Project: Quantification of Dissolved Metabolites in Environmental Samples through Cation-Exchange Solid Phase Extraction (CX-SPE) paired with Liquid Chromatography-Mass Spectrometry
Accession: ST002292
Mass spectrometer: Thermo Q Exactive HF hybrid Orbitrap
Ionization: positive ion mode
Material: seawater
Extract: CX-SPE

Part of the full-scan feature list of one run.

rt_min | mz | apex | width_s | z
0.04 | 212.074 | 1.1e6 | 7 | 1
0.04 | 228.069 | 4.9e5 | 4 | -
0.04 | 210.058 | 4.8e5 | 4 | -
0.04 | 170.027 | 3.0e5 | 5 | -
0.04 | 83.086 | 2.3e5 | 6 | -
0.04 | 230.085 | 2.2e5 | 4 | -
0.04 | 226.053 | 1.4e5 | 4 | -
0.04 | 159.011 | 9.4e4 | 6 | -
0.05 | 74.061 | 2.9e6 | 5 | 1
0.05 | 141.000 | 2.7e6 | 7 | 1
0.05 | 77.039 | 1.1e6 | 7 | 1
0.05 | 76.040 | 8.3e5 | 5 | -
0.05 | 69.045 | 5.9e5 | 6 | -
0.05 | 116.071 | 1.1e5 | 8 | -
0.07 | 158.027 | 9.9e6 | 7 | 1
0.07 | 81.045 | 6.4e6 | 5 | -
0.07 | 99.056 | 3.4e6 | 5 | -
0.07 | 231.116 | 1.2e6 | 11 | -
0.07 | 91.055 | 1.0e6 | 6 | -
0.07 | 71.061 | 8.8e5 | 5 | -
0.07 | 72.045 | 6.0e5 | 5 | -
0.07 | 105.045 | 4.8e5 | 7 | -
0.07 | 136.087 | 1.3e5 | 5 | -
0.07 | 88.040 | 1.1e5 | 5 | -
0.09 | 84.056 | 2.8e7 | 4 | 1
0.09 | 124.087 | 1.5e7 | 4 | 1
0.09 | 123.079 | 1.2e7 | 5 | -
0.09 | 126.066 | 4.8e6 | 4 | 1
0.09 | 112.063 | 1.8e6 | 4 | -
0.09 | 68.050 | 1.7e6 | 4 | -
0.09 | 94.053 | 1.6e6 | 3 | -
0.09 | 72.069 | 1.4e6 | 3 | -
0.09 | 125.082 | 1.2e6 | 5 | -
0.09 | 140.058 | 8.5e5 | 3 | -
0.09 | 100.040 | 7.9e5 | 4 | -
0.09 | 111.079 | 4.8e5 | 5 | -
0.09 | 85.053 | 3.4e5 | 3 | -
0.09 | 135.079 | 2.0e5 | 4 | -
0.09 | 71.050 | 2.0e5 | 8 | -
0.09 | 71.037 | 1.8e5 | 3 | -
0.09 | 95.086 | 1.4e5 | 8 | -
0.09 | 106.053 | 9.9e4 | 8 | -
0.10 | 147.079 | 9.7e4 | 4 | -
0.12 | 74.097 | 3.0e7 | 4 | -
0.12 | 111.092 | 8.2e6 | 5 | -
0.12 | 88.076 | 2.5e6 | 14 | 1
0.12 | 87.092 | 1.8e6 | 5 | -
0.12 | 99.092 | 1.6e6 | 5 | -
0.12 | 97.076 | 1.2e6 | 4 | -
0.12 | 115.123 | 6.7e5 | 7 | -
0.12 | 114.092 | 6.1e5 | 6 | -
0.12 | 153.090 | 2.5e5 | 9 | -
0.12 | 98.097 | 2.3e5 | 5 | -
0.12 | 112.076 | 2.2e5 | 6 | -
0.12 | 67.042 | 1.9e5 | 6 | -
0.12 | 89.071 | 1.5e5 | 9 | -
0.14 | 90.092 | 9.0e6 | 5 | -
0.14 | 72.081 | 2.3e6 | 12 | -
0.14 | 85.077 | 5.4e5 | 7 | -
0.14 | 101.071 | 5.4e5 | 28 | -
0.14 | 223.096 | 3.5e5 | 10 | -
0.14 | 61.040 | 3.2e5 | 8 | -
0.14 | 285.181 | 1.6e5 | 11 | -
0.14 | 336.147 | 9.8e4 | 5 | -
0.14 | 128.082 | 9.2e4 | 8 | -
0.15 | 296.046 | 2.6e6 | 11 | 1
0.15 | 270.148 | 1.6e6 | 37 | 1
0.15 | 257.153 | 4.3e5 | 9 | 1
0.15 | 177.055 | 4.0e5 | 12 | 1
0.15 | 194.085 | 3.5e5 | 12 | -
0.15 | 341.103 | 3.3e5 | 11 | -
0.15 | 269.035 | 2.8e5 | 12 | -
0.15 | 256.133 | 1.7e5 | 5 | -
0.17 | 309.041 | 3.9e6 | 78 | 1
0.17 | 149.023 | 1.1e6 | 22 | 1
0.17 | 354.099 | 9.0e5 | 37 | -
0.17 | 102.092 | 8.0e5 | 60 | -
0.17 | 441.271 | 2.2e5 | 82 | -
0.17 | 213.094 | 1.3e5 | 8 | -
0.17 | 398.125 | 9.4e4 | 10 | -
0.17 | 336.180 | 9.0e4 | 132 | -
0.18 | 89.108 | 1.4e5 | 53 | -
0.23 | 136.022 | 1.4e5 | 39 | -
0.25 | 212.033 | 1.2e5 | 86 | -
0.27 | 166.975 | 9.0e4 | 83 | -
0.29 | 87.056 | 3.5e5 | 18 | -
0.30 | 62.982 | 1.6e5 | 90 | -
0.37 | 88.113 | 1.2e5 | 90 | -
0.41 | 128.954 | 2.6e5 | 53 | -
0.41 | 105.045 | 1.1e5 | 12 | -
0.46 | 368.098 | 5.6e5 | 81 | -
0.51 | 87.056 | 3.5e5 | 21 | -
0.64 | 105.045 | 1.2e5 | 7 | -
0.80 | 87.056 | 3.3e5 | 159 | 1
0.80 | 105.045 | 1.1e5 | 14 | -
0.97 | 445.165 | 4.7e5 | 104 | -
0.97 | 214.099 | 2.2e5 | 73 | -
1.07 | 105.045 | 1.2e5 | 12 | -
1.09 | 100.112 | 1.5e5 | 12 | -
1.09 | 292.035 | 9.8e4 | 108 | -
1.13 | 93.041 | 1.6e5 | 143 | -
1.15 | 91.030 | 2.9e5 | 341 | -
1.16 | 367.094 | 9.4e6 | 81 | -
1.23 | 411.989 | 1.8e5 | 72 | -
1.30 | 340.083 | 2.0e5 | 81 | -
1.35 | 429.016 | 1.7e5 | 78 | -
1.38 | 213.094 | 1.2e5 | 53 | -
1.38 | 336.195 | 1.1e5 | 9 | 1
1.38 | 721.507 | 1.1e5 | 11 | 1
1.45 | 328.100 | 1.3e6 | 8 | 1
1.46 | 236.164 | 1.6e5 | 7 | 1
1.46 | 386.153 | 1.3e5 | 8 | 1
1.48 | 473.265 | 4.6e5 | 13 | 1
1.48 | 283.133 | 2.1e5 | 8 | 1
1.48 | 415.211 | 1.9e5 | 16 | 1
1.48 | 265.122 | 1.7e5 | 8 | 1
1.48 | 328.191 | 1.3e5 | 7 | 1
1.49 | 280.133 | 4.3e5 | 7 | 1
1.49 | 432.238 | 1.8e5 | 17 | -
1.49 | 460.269 | 1.6e5 | 12 | 1
1.49 | 237.127 | 1.6e5 | 7 | 1
1.54 | 237.091 | 2.5e5 | 7 | 1
1.56 | 255.102 | 1.8e5 | 7 | 1
1.57 | 300.069 | 7.5e6 | 6 | 1
1.57 | 358.122 | 5.5e5 | 7 | 1
1.57 | 269.154 | 3.3e5 | 13 | 1
1.57 | 327.207 | 1.2e5 | 17 | 1
1.57 | 314.211 | 9.4e4 | 12 | 1
1.59 | 191.128 | 3.1e5 | 9 | 1
1.59 | 105.045 | 1.3e5 | 75 | -
1.60 | 101.060 | 2.7e5 | 10 | -
1.62 | 119.069 | 1.5e5 | 20 | -
1.63 | 98.985 | 8.3e5 | 8 | -
1.63 | 163.075 | 2.4e5 | 12 | -
1.63 | 155.047 | 2.3e5 | 8 | -
1.63 | 140.011 | 1.7e5 | 8 | -
1.63 | 191.164 | 1.1e5 | 9 | -
1.63 | 239.110 | 1.1e5 | 12 | -
1.65 | 183.078 | 1.7e6 | 8 | 1
1.65 | 239.128 | 1.8e5 | 11 | 1
1.65 | 127.016 | 1.1e5 | 7 | -
1.66 | 118.065 | 1.7e6 | 21 | -
1.66 | 158.154 | 1.5e5 | 13 | -
1.66 | 192.138 | 1.4e5 | 13 | -
1.68 | 199.181 | 2.6e6 | 12 | 1
1.68 | 100.112 | 1.6e5 | 80 | -
1.69 | 251.185 | 4.3e5 | 9 | -
1.69 | 207.159 | 3.7e5 | 8 | 1
1.69 | 217.107 | 2.9e5 | 9 | 1
1.69 | 257.234 | 2.5e5 | 13 | 1
1.69 | 228.196 | 1.7e5 | 561 | -
1.69 | 113.060 | 1.7e5 | 11 | -
1.69 | 224.186 | 1.4e5 | 8 | -
1.69 | 225.196 | 1.2e5 | 18 | -
1.69 | 264.069 | 1.1e5 | 6 | -
1.69 | 211.097 | 9.1e4 | 10 | -
1.69 | 339.621 | 9.1e4 | 41 | -
1.71 | 163.133 | 1.9e7 | 7 | 1
1.71 | 180.159 | 3.3e6 | 7 | 1
1.71 | 107.071 | 2.8e6 | 7 | 1
1.71 | 89.060 | 1.2e6 | 7 | 1
1.71 | 144.138 | 5.5e5 | 8 | 1
1.71 | 149.060 | 2.2e5 | 7 | -
1.71 | 75.100 | 1.7e5 | 199 | -
1.72 | 130.086 | 4.2e5 | 7 | 1
1.72 | 142.123 | 4.1e5 | 7 | 1
1.72 | 185.115 | 2.8e5 | 7 | -
1.72 | 101.096 | 2.5e5 | 6 | -
1.72 | 83.086 | 2.0e5 | 6 | -
1.72 | 230.175 | 1.5e5 | 6 | -
1.74 | 208.191 | 2.9e5 | 7 | 1
1.75 | 244.191 | 1.9e5 | 17 | -
1.75 | 168.138 | 1.2e5 | 17 | -
1.75 | 123.081 | 1.0e5 | 23 | -
1.77 | 171.149 | 1.1e7 | 9 | 1
1.77 | 226.180 | 2.7e5 | 11 | -
1.77 | 130.123 | 2.0e5 | 9 | -
1.77 | 213.160 | 1.1e5 | 10 | -
1.79 | 196.170 | 1.1e7 | 11 | 1
1.79 | 73.065 | 9.0e5 | 7 | 1
1.79 | 149.117 | 7.2e5 | 7 | 1
1.79 | 229.202 | 6.2e5 | 8 | 1
1.79 | 198.185 | 4.5e5 | 12 | 1
1.79 | 178.123 | 1.6e5 | 219 | -
1.79 | 89.071 | 1.4e5 | 9 | -
1.79 | 183.102 | 1.2e5 | 9 | -
1.79 | 131.107 | 1.2e5 | 16 | -
1.79 | 166.144 | 1.0e5 | 7 | -
1.80 | 254.223 | 8.1e5 | 9 | 1
1.80 | 179.064 | 4.6e5 | 9 | -
1.80 | 172.133 | 2.2e5 | 11 | -
1.80 | 180.102 | 1.6e5 | 14 | -
1.80 | 117.091 | 1.3e5 | 10 | -
1.80 | 365.207 | 1.1e5 | 433 | -
1.80 | 179.128 | 1.1e5 | 6 | -
1.82 | 194.154 | 8.8e5 | 11 | 1
1.82 | 122.097 | 1.4e5 | 40 | -
1.82 | 432.280 | 1.4e5 | 11 | -
1.82 | 109.101 | 1.3e5 | 14 | -
1.82 | 187.075 | 1.0e5 | 9 | -
1.83 | 184.170 | 3.0e7 | 11 | 1
1.83 | 102.092 | 4.4e5 | 32 | 1
1.83 | 60.045 | 3.2e5 | 80 | -
1.83 | 116.107 | 1.4e5 | 11 | -
1.83 | 367.332 | 1.4e5 | 7 | -
1.83 | 136.076 | 1.1e5 | 9 | -
1.85 | 193.144 | 4.1e5 | 7 | -
1.85 | 242.223 | 2.3e5 | 10 | 1
1.85 | 215.052 | 1.8e5 | 10 | 1
1.85 | 238.201 | 1.4e5 | 7 | -
1.85 | 210.170 | 1.3e5 | 8 | -
1.85 | 176.107 | 1.1e5 | 12 | -
1.85 | 208.133 | 9.2e4 | 7 | -
1.87 | 135.102 | 9.9e5 | 6 | 1
1.87 | 139.075 | 3.8e5 | 8 | -
1.87 | 388.254 | 2.6e5 | 10 | -
1.87 | 152.128 | 8.8e4 | 7 | -
1.88 | 182.154 | 1.2e5 | 12 | -
1.90 | 165.113 | 2.4e5 | 8 | -
1.90 | 159.113 | 2.1e5 | 8 | -
1.90 | 195.124 | 1.2e5 | 9 | -
1.90 | 184.133 | 1.2e5 | 17 | -
1.90 | 128.107 | 1.0e5 | 29 | -
1.91 | 173.060 | 1.1e6 | 8 | 1
1.91 | 344.228 | 5.4e5 | 8 | 1
1.91 | 162.091 | 1.2e5 | 11 | -
1.93 | 157.134 | 9.7e4 | 8 | -
1.96 | 166.086 | 9.3e5 | 7 | 1
1.96 | 283.175 | 3.2e5 | 8 | 1
1.97 | 300.202 | 5.8e5 | 8 | 1
1.99 | 125.096 | 9.3e4 | 9 | -
2.00 | 317.128 | 8.1e5 | 6 | 1
2.00 | 244.985 | 2.4e5 | 7 | -
2.00 | 143.107 | 2.1e5 | 8 | -
2.00 | 286.012 | 1.1e5 | 7 | -
2.02 | 148.076 | 9.5e4 | 9 | -
2.04 | 428.276 | 2.1e5 | 34 | -
2.04 | 257.153 | 1.4e5 | 17 | -
2.04 | 167.107 | 1.3e5 | 11 | -
2.04 | 456.073 | 1.2e5 | 8 | -
2.04 | 248.186 | 9.7e4 | 8 | -
2.05 | 239.149 | 1.5e6 | 8 | 1
2.05 | 88.076 | 9.2e5 | 7 | 1
2.05 | 296.046 | 6.3e5 | 269 | -
2.05 | 256.175 | 5.3e5 | 7 | 1
2.07 | 100.076 | 2.5e6 | 7 | 1
2.07 | 80.050 | 4.2e5 | 10 | 1
2.08 | 140.107 | 4.1e5 | 8 | 1
2.10 | 117.102 | 5.1e5 | 6 | -
2.12 | 112.076 | 1.1e5 | 27 | -
2.13 | 114.092 | 5.8e6 | 7 | 1
2.13 | 126.091 | 1.3e5 | 20 | -
2.15 | 195.123 | 2.4e6 | 6 | 1
2.15 | 303.112 | 2.5e5 | 6 | 1
2.15 | 240.181 | 1.7e5 | 6 | -
2.15 | 230.970 | 1.2e5 | 7 | -
2.15 | 103.087 | 1.1e5 | 6 | -
2.16 | 138.091 | 3.5e5 | 14 | 1
2.16 | 212.149 | 2.9e5 | 6 | -
2.18 | 214.050 | 2.1e5 | 9 | 1
2.20 | 200.071 | 1.2e5 | 11 | -
2.23 | 146.060 | 2.3e5 | 7 | -
2.24 | 227.175 | 8.6e5 | 7 | 1
2.24 | 285.228 | 3.5e5 | 7 | 1
2.24 | 239.139 | 2.5e5 | 7 | 1
2.26 | 151.097 | 2.2e6 | 4 | 1
2.26 | 140.034 | 1.0e6 | 4 | -
2.26 | 168.123 | 8.7e5 | 4 | -
2.26 | 152.071 | 7.5e5 | 4 | 1
2.26 | 166.086 | 7.2e5 | 4 | -
2.26 | 110.060 | 4.7e5 | 6 | -
2.26 | 211.144 | 4.3e5 | 4 | -
2.26 | 122.024 | 4.0e5 | 4 | -
2.26 | 228.123 | 3.9e5 | 5 | -
2.26 | 174.113 | 3.6e5 | 4 | -
2.26 | 196.154 | 3.6e5 | 3 | -
2.26 | 199.108 | 2.7e5 | 5 | -
2.26 | 421.093 | 2.6e5 | 6 | 1
2.26 | 89.060 | 2.5e5 | 4 | -
2.26 | 98.060 | 1.5e5 | 6 | -
2.26 | 187.144 | 1.4e5 | 5 | -
2.26 | 158.118 | 1.3e5 | 7 | -
2.26 | 184.133 | 1.2e5 | 5 | -
2.26 | 168.102 | 1.2e5 | 7 | -
2.26 | 210.113 | 1.1e5 | 5 | -
2.26 | 156.102 | 1.1e5 | 17 | -
2.26 | 142.086 | 9.9e4 | 40 | -
2.26 | 186.113 | 9.1e4 | 5 | -
2.26 | 245.198 | 9.0e4 | 3 | -
2.28 | 124.087 | 3.0e6 | 5 | 1
2.28 | 174.055 | 1.1e6 | 5 | 1
2.28 | 125.082 | 1.0e6 | 7 | 1
2.28 | 314.183 | 2.3e5 | 5 | -
2.28 | 138.055 | 2.3e5 | 5 | -
2.28 | 135.097 | 2.3e5 | 10 | 1
2.28 | 197.128 | 2.2e5 | 4 | -
2.28 | 187.108 | 1.8e5 | 7 | -
2.28 | 144.102 | 1.6e5 | 5 | -
2.28 | 163.098 | 1.3e5 | 5 | -
2.28 | 132.102 | 1.0e5 | 7 | -
2.28 | 82.066 | 9.7e4 | 7 | -
2.28 | 192.096 | 8.9e4 | 5 | -
2.29 | 98.072 | 7.2e5 | 4 | -
2.29 | 97.076 | 4.4e5 | 7 | -
2.29 | 125.071 | 3.2e5 | 22 | -
2.29 | 111.092 | 3.0e5 | 21 | -
2.29 | 109.076 | 2.8e5 | 197 | -
2.29 | 170.118 | 2.5e5 | 7 | -
2.29 | 87.092 | 2.2e5 | 4 | -
2.29 | 188.128 | 2.0e5 | 6 | -
2.29 | 122.071 | 1.6e5 | 4 | -
2.29 | 140.082 | 1.4e5 | 5 | -
2.29 | 380.174 | 1.4e5 | 9 | -
2.29 | 253.128 | 1.2e5 | 5 | -
2.29 | 137.082 | 1.2e5 | 8 | -
2.29 | 136.087 | 1.2e5 | 5 | -
2.29 | 142.123 | 1.2e5 | 6 | -
2.29 | 190.050 | 1.1e5 | 13 | -
2.29 | 142.097 | 1.1e5 | 5 | -
2.29 | 154.098 | 1.0e5 | 4 | -
2.31 | 171.113 | 2.2e6 | 562 | -
2.31 | 246.181 | 1.3e5 | 6 | -
2.31 | 422.184 | 1.1e5 | 23 | -
2.34 | 60.058 | 2.7e5 | 352 | -
2.35 | 656.253 | 1.2e5 | 24 | 1
2.35 | 113.091 | 9.8e4 | 104 | -
2.37 | 95.061 | 3.2e6 | 220 | -
2.37 | 423.183 | 5.5e5 | 524 | -
2.37 | 172.116 | 2.0e5 | 79 | -
2.37 | 339.621 | 1.0e5 | 36 | -
2.38 | 225.207 | 1.8e5 | 44 | 1
2.38 | 446.168 | 1.4e5 | 29 | -
2.41 | 127.073 | 1.2e5 | 140 | -
2.41 | 212.033 | 1.1e5 | 67 | -
2.43 | 340.083 | 2.3e5 | 709 | -
2.45 | 420.120 | 1.2e5 | 35 | -
2.48 | 172.076 | 2.1e5 | 30 | -
2.49 | 75.056 | 3.2e5 | 375 | -
2.51 | 60.045 | 3.0e5 | 50 | -
2.52 | 130.159 | 2.6e5 | 474 | 1
2.52 | 213.094 | 1.5e5 | 67 | -
2.54 | 367.094 | 1.1e7 | 750 | 1
2.54 | 309.041 | 2.2e6 | 417 | -
2.54 | 96.045 | 6.4e5 | 13 | -
2.56 | 100.113 | 1.4e5 | 419 | -
2.57 | 89.071 | 1.1e5 | 24 | -
2.68 | 128.954 | 1.7e5 | 169 | -
2.71 | 292.035 | 9.8e4 | 155 | -
2.73 | 105.045 | 1.1e5 | 6 | -
2.79 | 310.045 | 9.9e4 | 260 | -
2.87 | 105.045 | 9.9e4 | 7 | -
2.88 | 144.982 | 2.6e6 | 11 | 1
2.88 | 411.989 | 1.0e6 | 12 | 1
2.88 | 162.009 | 6.7e5 | 10 | 1
2.88 | 233.915 | 6.0e5 | 7 | 1
2.88 | 353.936 | 4.6e5 | 11 | -
2.88 | 456.027 | 4.4e5 | 11 | 1
2.88 | 250.941 | 4.3e5 | 8 | -
2.88 | 252.940 | 3.9e5 | 8 | -
2.88 | 370.963 | 2.4e5 | 10 | -
2.88 | 355.934 | 2.1e5 | 10 | -
2.88 | 500.922 | 1.6e5 | 8 | -
2.88 | 179.035 | 1.5e5 | 10 | -
2.88 | 502.920 | 1.4e5 | 7 | -
2.88 | 149.014 | 1.2e5 | 11 | -
2.88 | 237.911 | 1.0e5 | 8 | -
2.88 | 399.972 | 1.0e5 | 14 | -
2.88 | 254.938 | 9.2e4 | 7 | -
2.90 | 429.016 | 9.8e5 | 12 | 1
2.90 | 97.040 | 2.7e5 | 13 | -
2.90 | 397.974 | 2.4e5 | 12 | -
2.90 | 678.997 | 1.3e5 | 14 | -
2.90 | 372.961 | 1.1e5 | 13 | -
2.90 | 258.087 | 9.6e4 | 8 | -
2.93 | 147.055 | 1.8e5 | 35 | -
2.95 | 96.045 | 3.9e5 | 17 | 1
2.95 | 105.045 | 1.2e5 | 13 | -
3.07 | 69.045 | 1.2e5 | 18 | -
3.09 | 354.099 | 3.5e5 | 265 | -
3.09 | 382.130 | 2.2e5 | 269 | -
3.10 | 100.076 | 2.6e5 | 37 | 1
3.10 | 120.056 | 1.4e5 | 14 | -
3.12 | 102.092 | 2.2e5 | 19 | 1
3.12 | 121.040 | 9.4e4 | 44 | -
3.13 | 105.045 | 1.2e5 | 22 | -
3.13 | 175.039 | 9.8e4 | 14 | -
3.29 | 124.039 | 3.4e5 | 37 | -
3.38 | 125.082 | 4.2e5 | 38 | -
3.45 | 60.045 | 2.6e5 | 4 | -
3.48 | 87.056 | 2.0e5 | 274 | -
3.51 | 105.045 | 1.2e5 | 16 | -
3.57 | 120.056 | 1.2e5 | 10 | -
3.59 | 171.084 | 2.5e6 | 21 | 1
3.59 | 153.074 | 1.6e6 | 20 | 1
3.62 | 479.118 | 1.1e5 | 19 | 1
3.63 | 116.071 | 1.7e5 | 4 | -
3.63 | 170.100 | 1.5e5 | 23 | -
3.66 | 124.039 | 2.8e5 | 8 | -
3.66 | 60.045 | 2.8e5 | 29 | -
3.73 | 176.001 | 2.2e5 | 5 | -
